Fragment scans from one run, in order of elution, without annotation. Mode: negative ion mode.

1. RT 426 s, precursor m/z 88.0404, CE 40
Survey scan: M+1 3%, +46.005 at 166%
73.420 (5) / 74.095 (5) / 88.040 (100)

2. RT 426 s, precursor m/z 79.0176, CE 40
50.312 (9) / 75.116 (11) / 79.018 (100)

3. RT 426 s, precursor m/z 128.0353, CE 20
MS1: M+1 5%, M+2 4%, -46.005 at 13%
68.007 (2) / 99.994 (6) / 128.035 (100)

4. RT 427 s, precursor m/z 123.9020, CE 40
123.902 (100) / 124.007 (10)

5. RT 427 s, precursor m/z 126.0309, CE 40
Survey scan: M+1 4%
72.040 (21) / 89.895 (20) / 126.031 (100)

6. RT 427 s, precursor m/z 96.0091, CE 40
77.970 (20) / 85.017 (13) / 96.009 (100)

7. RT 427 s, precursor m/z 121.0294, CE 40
93.021 (26) / 94.018 (15) / 94.024 (44) / 121.028 (100)

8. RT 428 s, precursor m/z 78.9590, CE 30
53.033 (26) / 78.959 (100)

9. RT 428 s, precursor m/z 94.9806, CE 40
76.970 (100) / 94.981 (73)

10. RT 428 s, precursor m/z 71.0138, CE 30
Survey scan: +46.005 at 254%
67.219 (23) / 67.494 (27) / 71.014 (100)

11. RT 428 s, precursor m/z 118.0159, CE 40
66.010 (9) / 90.010 (37) / 100.926 (16) / 118.016 (100)

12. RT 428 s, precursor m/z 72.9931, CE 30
72.993 (16) / 73.030 (100)

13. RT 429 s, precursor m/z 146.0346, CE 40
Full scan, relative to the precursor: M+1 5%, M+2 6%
61.988 (100) / 66.010 (19) / 92.013 (3) / 118.016 (4) /
119.024 (6) / 146.036 (15)

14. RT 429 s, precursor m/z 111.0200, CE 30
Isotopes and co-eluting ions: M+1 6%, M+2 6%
64.179 (10) / 72.828 (10) / 75.854 (10) / 87.694 (12) /
95.376 (10) / 95.549 (15) / 106.946 (11) / 111.020 (100)

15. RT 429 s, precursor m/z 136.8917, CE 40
66.010 (12) / 99.926 (10) / 136.892 (100)

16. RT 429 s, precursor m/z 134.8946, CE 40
66.010 (23) / 84.941 (3) / 92.026 (11) / 93.021 (7) /
99.926 (8) / 108.032 (7) / 134.895 (100)

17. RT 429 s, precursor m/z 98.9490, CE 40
54.897 (5) / 59.014 (68) / 98.949 (100)

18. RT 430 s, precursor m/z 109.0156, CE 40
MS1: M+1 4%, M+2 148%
66.010 (11) / 109.016 (100)

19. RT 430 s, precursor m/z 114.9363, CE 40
55.400 (8) / 111.589 (7) / 114.936 (100)

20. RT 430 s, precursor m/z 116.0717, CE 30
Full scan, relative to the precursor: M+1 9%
99.926 (32) / 116.072 (100)

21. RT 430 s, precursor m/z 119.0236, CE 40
60.975 (11) / 61.989 (19) / 66.010 (78) / 76.970 (100) /
92.013 (17) / 93.021 (41) / 94.981 (27) / 101.006 (17)

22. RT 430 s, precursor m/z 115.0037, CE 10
71.014 (100)

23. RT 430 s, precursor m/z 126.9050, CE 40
59.935 (2) / 115.064 (3) / 126.905 (100)

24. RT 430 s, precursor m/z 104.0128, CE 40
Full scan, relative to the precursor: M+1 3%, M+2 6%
58.198 (7) / 63.245 (7) / 63.460 (6) / 71.388 (6) /
71.422 (6) / 85.603 (6) / 104.013 (100)

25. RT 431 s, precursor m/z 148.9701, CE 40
61.988 (100) / 63.993 (77) / 66.010 (26)

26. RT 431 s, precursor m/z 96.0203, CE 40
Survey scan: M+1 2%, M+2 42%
86.131 (2) / 90.570 (3) / 96.020 (100)

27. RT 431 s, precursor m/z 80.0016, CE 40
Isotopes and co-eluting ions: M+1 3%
80.002 (100)

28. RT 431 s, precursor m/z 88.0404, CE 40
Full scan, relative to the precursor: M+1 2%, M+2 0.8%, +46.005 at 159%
88.040 (100) / 88.474 (5)

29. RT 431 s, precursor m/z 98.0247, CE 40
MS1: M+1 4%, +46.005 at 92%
73.533 (7) / 95.820 (9) / 98.025 (100)

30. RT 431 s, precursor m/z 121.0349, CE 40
65.015 (22) / 65.900 (16) / 93.009 (19) / 93.021 (32) /
94.024 (23) / 121.038 (100)

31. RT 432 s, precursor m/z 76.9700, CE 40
76.970 (100)

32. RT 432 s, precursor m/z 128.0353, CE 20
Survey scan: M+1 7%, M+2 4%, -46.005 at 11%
93.888 (2) / 99.994 (4) / 105.865 (2) / 128.035 (100)

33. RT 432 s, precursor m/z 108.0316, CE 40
52.658 (19) / 66.010 (100) / 72.361 (23) / 79.806 (19) /
104.692 (21) / 108.032 (92)

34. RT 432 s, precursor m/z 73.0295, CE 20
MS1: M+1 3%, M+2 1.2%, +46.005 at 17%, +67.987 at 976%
58.123 (100)

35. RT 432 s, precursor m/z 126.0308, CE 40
125.900 (95) / 126.031 (100)

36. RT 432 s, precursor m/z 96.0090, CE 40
57.873 (10) / 62.815 (15) / 76.785 (12) / 96.009 (100)

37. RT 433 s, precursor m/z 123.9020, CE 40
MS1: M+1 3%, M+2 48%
74.816 (11) / 75.772 (10) / 123.902 (100)

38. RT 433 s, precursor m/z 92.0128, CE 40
51.383 (26) / 60.129 (22) / 65.014 (100) / 66.010 (79)

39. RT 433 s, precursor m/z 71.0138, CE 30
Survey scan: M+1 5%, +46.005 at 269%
53.747 (21) / 71.014 (100)

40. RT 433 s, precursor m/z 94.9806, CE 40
76.970 (100) / 94.981 (77)

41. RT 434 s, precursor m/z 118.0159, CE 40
66.010 (9) / 90.010 (39) / 100.926 (16) / 118.016 (100)

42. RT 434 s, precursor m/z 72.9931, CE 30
72.993 (16) / 73.030 (100)

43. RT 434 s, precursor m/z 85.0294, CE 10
57.994 (56) / 62.018 (33) / 64.944 (37) / 68.983 (34) /
73.019 (30) / 85.030 (100)

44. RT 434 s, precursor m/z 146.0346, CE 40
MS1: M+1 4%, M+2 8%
61.988 (100) / 66.010 (24) / 92.013 (4) / 118.016 (5) /
119.024 (5) / 146.036 (17)

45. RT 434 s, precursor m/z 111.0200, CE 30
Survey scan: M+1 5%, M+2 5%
67.194 (11) / 79.568 (11) / 84.075 (10) / 111.020 (100)

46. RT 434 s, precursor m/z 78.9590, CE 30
51.682 (21) / 66.632 (21) / 78.959 (100)

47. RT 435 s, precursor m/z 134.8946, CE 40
66.010 (21) / 92.025 (9) / 93.021 (6) / 99.926 (4) /
108.032 (7) / 134.895 (100)

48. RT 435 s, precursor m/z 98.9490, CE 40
59.014 (52) / 62.018 (4) / 98.949 (100)

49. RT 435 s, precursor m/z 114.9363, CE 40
51.057 (8) / 71.014 (11) / 97.931 (10) / 114.935 (100)

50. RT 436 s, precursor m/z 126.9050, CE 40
58.574 (2) / 61.988 (4) / 76.460 (2) / 85.216 (2) /
107.675 (2) / 118.373 (2) / 126.905 (100)

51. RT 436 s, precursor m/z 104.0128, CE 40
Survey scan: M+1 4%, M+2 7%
56.140 (7) / 72.434 (6) / 80.794 (6) / 104.013 (100)

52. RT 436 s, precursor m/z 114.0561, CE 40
53.741 (22) / 79.522 (27) / 107.990 (23) / 114.056 (100)

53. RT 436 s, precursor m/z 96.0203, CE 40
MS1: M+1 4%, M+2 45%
96.009 (19) / 96.020 (100)

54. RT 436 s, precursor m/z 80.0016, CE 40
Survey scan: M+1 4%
52.313 (2) / 70.117 (3) / 70.164 (2) / 80.002 (100)

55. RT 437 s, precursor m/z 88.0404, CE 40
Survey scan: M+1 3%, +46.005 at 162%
50.852 (4) / 88.040 (100)

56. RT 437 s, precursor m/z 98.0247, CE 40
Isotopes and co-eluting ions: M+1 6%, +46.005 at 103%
98.025 (100)

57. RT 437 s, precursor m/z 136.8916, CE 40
55.195 (9) / 66.010 (13) / 74.630 (10) / 86.789 (9) /
99.405 (10) / 105.658 (9) / 136.892 (100)

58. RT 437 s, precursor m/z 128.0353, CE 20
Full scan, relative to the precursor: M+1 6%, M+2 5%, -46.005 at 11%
65.852 (3) / 70.375 (2) / 128.035 (100)

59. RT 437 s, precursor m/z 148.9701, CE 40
61.988 (96) / 63.993 (100) / 66.010 (17) / 75.890 (15) /
134.024 (16)

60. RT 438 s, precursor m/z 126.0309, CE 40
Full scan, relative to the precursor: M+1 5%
77.418 (27) / 77.954 (21) / 126.031 (100)

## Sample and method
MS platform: Thermo Orbitrap Exploris 120
Sample: method: QC scan range m/z 70-160; run type: pooled QC; chromatography: HILIC; Atlantis Premier BEH Z-HILIC Column (2.1 × 100 mm, 1.7 μm); material: Colon
Study: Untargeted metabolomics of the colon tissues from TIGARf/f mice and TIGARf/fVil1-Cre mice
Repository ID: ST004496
